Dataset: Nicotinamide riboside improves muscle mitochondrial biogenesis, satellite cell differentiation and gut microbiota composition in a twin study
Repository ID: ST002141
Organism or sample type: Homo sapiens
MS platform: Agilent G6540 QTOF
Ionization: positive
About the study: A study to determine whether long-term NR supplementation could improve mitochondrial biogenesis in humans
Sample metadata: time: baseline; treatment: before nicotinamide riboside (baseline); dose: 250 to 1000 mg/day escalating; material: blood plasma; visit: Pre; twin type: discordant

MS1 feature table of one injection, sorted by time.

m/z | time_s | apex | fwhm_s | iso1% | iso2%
288.229 | 5 | 5.4e2 | 4 | - | -
123.054 | 6 | 4.8e2 | 5 | - | -
462.321 | 6 | 3.7e2 | 9 | - | -
252.155 | 7 | 3.8e2 | 3 | - | -
454.369 | 7 | 5.3e2 | 9 | - | -
252.205 | 7 | 4.5e2 | 11 | - | -
115.086 | 8 | 4.5e2 | 6 | - | -
152.118 | 9 | 6.0e2 | 4 | - | -
392.343 | 9 | 4.4e2 | 19 | - | -
347.315 | 9 | 6.5e2 | 20 | - | -
153.101 | 9 | 4.5e2 | 9 | - | -
306.277 | 9 | 4.3e2 | 5 | - | -
155.116 | 9 | 4.1e2 | 6 | - | -
251.186 | 10 | 5.8e2 | 7 | - | -
319.284 | 10 | 5.1e2 | 15 | - | -
211.142 | 10 | 4.6e2 | 15 | - | -
288.253 | 10 | 4.4e2 | 6 | - | -
218.078 | 10 | 4.2e2 | 14 | - | -
200.202 | 10 | 4.1e2 | 4 | - | -
325.201 | 11 | 5.4e2 | 16 | - | -
110.060 | 11 | 4.1e2 | 5 | - | -
199.130 | 12 | 1.3e3 | 15 | - | -
127.086 | 12 | 4.3e2 | 15 | - | -
226.122 | 12 | 6.6e2 | 4 | - | -
369.349 | 12 | 4.9e2 | 4 | - | -
680.516 | 12 | 4.7e2 | 10 | - | -
456.356 | 12 | 4.6e2 | 6 | - | -
183.150 | 12 | 4.1e2 | 7 | - | -
200.164 | 12 | 3.9e2 | 7 | - | -
396.358 | 13 | 7.1e2 | 5 | - | -
280.239 | 13 | 5.4e2 | 9 | - | -
214.253 | 13 | 3.9e2 | 7 | - | -
163.131 | 13 | 3.9e2 | 9 | - | -
152.117 | 13 | 5.7e2 | 4 | - | -
178.123 | 13 | 5.2e2 | 8 | - | -
279.158 | 13 | 4.9e2 | 11 | - | -
182.137 | 13 | 4.6e2 | 6 | - | -
153.138 | 13 | 4.4e2 | 13 | - | -
746.557 | 13 | 3.8e2 | 9 | - | -
388.257 | 13 | 3.7e2 | 9 | - | -
239.083 | 14 | 6.7e2 | 12 | - | -
272.232 | 14 | 6.6e2 | 16 | - | -
244.262 | 14 | 6.1e2 | 15 | - | -
484.397 | 14 | 5.1e2 | 10 | - | -
131.081 | 14 | 3.8e2 | 8 | - | -
290.284 | 15 | 5.4e2 | 6 | - | -
227.169 | 16 | 1.4e3 | 4 | - | -
193.142 | 16 | 6.7e2 | 6 | - | -
288.227 | 16 | 5.3e2 | 9 | - | -
437.368 | 16 | 4.3e2 | 4 | - | -
123.054 | 16 | 4.1e2 | 5 | - | -
142.122 | 16 | 5.2e2 | 5 | - | -
111.056 | 16 | 4.2e2 | 16 | - | -
156.138 | 16 | 4.2e2 | 15 | - | -
318.027 | 16 | 3.8e2 | 11 | - | -
312.158 | 17 | 8.5e2 | 14 | - | -
645.501 | 17 | 5.0e2 | 11 | - | -
112.039 | 18 | 5.6e2 | 7 | - | -
306.279 | 18 | 4.2e2 | 7 | - | -
277.199 | 18 | 5.7e2 | 7 | - | -
115.086 | 18 | 4.2e2 | 3 | - | -
572.461 | 18 | 4.2e2 | 7 | - | -
243.206 | 19 | 7.8e2 | 8 | - | -
142.098 | 19 | 5.5e2 | 4 | - | -
156.114 | 19 | 5.3e2 | 7 | - | -
364.142 | 19 | 4.9e2 | 6 | - | -
197.128 | 19 | 4.8e2 | 6 | - | -
227.174 | 20 | 1.8e3 | 8 | - | -
214.181 | 20 | 7.4e2 | 17 | - | -
381.339 | 20 | 6.6e2 | 4 | - | -
142.096 | 20 | 5.6e2 | 10 | - | -
283.282 | 20 | 4.8e2 | 6 | - | -
760.577 | 20 | 4.2e2 | 9 | - | -
542.425 | 20 | 3.9e2 | 7 | - | -
313.329 | 20 | 5.7e2 | 10 | - | -
272.258 | 20 | 4.0e2 | 6 | - | -
289.294 | 21 | 5.4e2 | 21 | - | -
124.039 | 21 | 5.2e2 | 9 | - | -
256.175 | 21 | 5.1e2 | 7 | - | -
288.228 | 21 | 5.0e2 | 4 | - | -
294.254 | 21 | 4.7e2 | 10 | - | -
472.367 | 21 | 4.6e2 | 4 | - | -
169.086 | 21 | 4.4e2 | 5 | - | -
240.197 | 21 | 4.2e2 | 10 | - | -
344.227 | 21 | 3.9e2 | 13 | - | -
645.492 | 21 | 3.8e2 | 4 | - | -
213.145 | 21 | 8.8e2 | 6 | - | -
309.297 | 21 | 6.8e2 | 15 | - | -
139.049 | 21 | 6.7e2 | 4 | - | -
365.343 | 21 | 5.1e2 | 5 | - | -
200.165 | 21 | 4.7e2 | 4 | - | -
382.338 | 21 | 4.5e2 | 4 | - | -
454.371 | 21 | 4.4e2 | 7 | - | -
200.199 | 21 | 3.8e2 | 5 | - | -
168.123 | 22 | 8.2e2 | 4 | - | -
155.117 | 22 | 5.7e2 | 11 | - | -
82.028 | 22 | 5.5e2 | 7 | - | -
566.570 | 22 | 4.7e2 | 18 | - | -
325.206 | 22 | 4.6e2 | 4 | - | -
422.352 | 22 | 4.2e2 | 5 | - | -
216.160 | 22 | 3.7e2 | 4 | - | -
243.136 | 23 | 8.9e2 | 7 | - | -
242.221 | 23 | 8.1e2 | 9 | - | -
134.096 | 23 | 7.1e2 | 4 | - | -
209.165 | 23 | 7.0e2 | 7 | - | -
211.142 | 23 | 4.9e2 | 3 | - | -
141.101 | 23 | 4.5e2 | 4 | - | -
152.118 | 23 | 4.4e2 | 5 | - | -
121.087 | 24 | 4.4e2 | 4 | - | -
283.177 | 24 | 6.7e2 | 2 | - | -
1193.805 | 25 | 1.1e3 | 2 | - | -
501.396 | 26 | 2.1e3 | 4 | - | -
898.783 | 26 | 2.0e3 | 2 | - | -
896.768 | 26 | 2.0e3 | 2 | - | -
694.497 | 26 | 2.0e3 | 2 | - | -
922.783 | 26 | 1.5e3 | 2 | - | -
921.770 | 26 | 8.5e2 | 2 | - | -
367.336 | 26 | 1.9e3 | 3 | - | -
409.369 | 26 | 1.2e3 | 4 | - | -
385.348 | 27 | 2.2e3 | 2 | - | -
630.329 | 27 | 1.7e3 | 4 | - | -
574.331 | 27 | 1.9e3 | 4 | - | -
474.272 | 27 | 1.7e3 | 2 | - | -
209.156 | 27 | 1.7e3 | 4 | - | -
607.461 | 27 | 1.7e3 | 4 | - | -
718.400 | 27 | 1.7e3 | 2 | - | -
541.451 | 27 | 1.4e3 | 2 | - | -
225.186 | 27 | 1.4e3 | 3 | - | -
391.344 | 27 | 1.3e3 | 8 | - | -
610.319 | 27 | 1.2e3 | 3 | - | -
243.207 | 27 | 9.0e2 | 12 | - | -
541.295 | 28 | 2.2e3 | 2 | - | -
573.333 | 28 | 2.2e3 | 3 | - | -
363.311 | 28 | 1.8e3 | 8 | - | -
357.207 | 28 | 1.7e3 | 7 | - | -
239.162 | 28 | 1.7e3 | 3 | - | -
368.243 | 28 | 1.7e3 | 2 | - | -
378.324 | 28 | 1.7e3 | 9 | - | -
293.211 | 28 | 1.5e3 | 4 | - | -
59.060 | 28 | 1.5e3 | 7 | - | -
331.189 | 28 | 1.4e3 | 6 | - | -
396.349 | 28 | 1.2e3 | 3 | - | -
700.368 | 28 | 1.1e3 | 3 | - | -
333.206 | 29 | 2.2e3 | 7 | - | -
150.128 | 29 | 2.1e3 | 4 | - | -
644.493 | 29 | 1.7e3 | 5 | - | -
335.222 | 29 | 1.4e3 | 7 | - | -
113.096 | 29 | 1.4e3 | 4 | - | -
454.376 | 29 | 1.3e3 | 5 | - | -
343.226 | 29 | 1.3e3 | 4 | - | -
214.180 | 29 | 1.2e3 | 3 | - | -
752.374 | 29 | 1.8e3 | 5 | 63 | -
359.222 | 29 | 1.5e3 | 4 | - | -
575.316 | 29 | 1.3e3 | 4 | - | -
702.536 | 29 | 1.1e3 | 6 | - | -
408.233 | 29 | 9.9e2 | 4 | - | -
882.433 | 30 | 1.3e3 | 5 | - | -
394.258 | 30 | 9.2e2 | 3 | - | -
638.338 | 31 | 1.6e3 | 4 | - | -
139.123 | 31 | 1.6e3 | 5 | - | -
172.134 | 31 | 1.3e3 | 6 | - | -
810.410 | 31 | 1.2e3 | 4 | - | -
373.202 | 31 | 1.2e3 | 4 | - | -
384.346 | 31 | 2.2e3 | 10 | - | -
212.144 | 31 | 2.0e3 | 10 | - | -
354.102 | 31 | 2.0e3 | 2 | - | -
666.336 | 31 | 1.7e3 | 5 | - | -
940.474 | 31 | 1.4e3 | 3 | - | -
143.117 | 31 | 1.2e3 | 6 | - | -
123.098 | 31 | 1.2e3 | 12 | - | -
766.386 | 31 | 1.0e3 | 5 | - | -
631.300 | 31 | 8.5e2 | 2 | - | -
111.117 | 32 | 2.0e3 | 6 | - | -
840.423 | 32 | 1.7e3 | 3 | - | -
796.396 | 32 | 1.7e3 | 4 | 66 | -
884.446 | 32 | 1.6e3 | 4 | - | -
768.402 | 32 | 1.6e3 | 2 | - | -
1070.535 | 32 | 1.2e3 | 3 | - | -
1200.598 | 32 | 1.2e3 | 3 | 71 | -
838.410 | 32 | 1.2e3 | 3 | - | -
883.441 | 32 | 1.1e3 | 4 | - | -
243.287 | 32 | 1.1e3 | 35 | - | -
733.365 | 32 | 1.0e3 | 2 | - | -
410.252 | 32 | 9.1e2 | 2 | - | -
824.410 | 32 | 8.7e2 | 3 | - | -
316.322 | 32 | 7.1e2 | 9 | - | -
898.460 | 32 | 1.6e3 | 3 | 69 | -
896.450 | 32 | 1.4e3 | 2 | - | -
148.113 | 32 | 1.4e3 | 6 | - | -
513.275 | 32 | 1.3e3 | 6 | - | -
1014.506 | 32 | 1.2e3 | 4 | - | -
968.473 | 32 | 1.2e3 | 3 | - | -
826.410 | 32 | 1.1e3 | 4 | - | -
199.132 | 32 | 1.1e3 | 10 | - | -
242.175 | 32 | 1.0e3 | 3 | - | -
447.311 | 32 | 9.7e2 | 6 | - | -
678.328 | 32 | 9.1e2 | 3 | - | -
216.159 | 32 | 9.1e2 | 8 | - | -
689.339 | 32 | 8.3e2 | 2 | - | -
145.985 | 32 | 6.6e2 | 4 | - | -
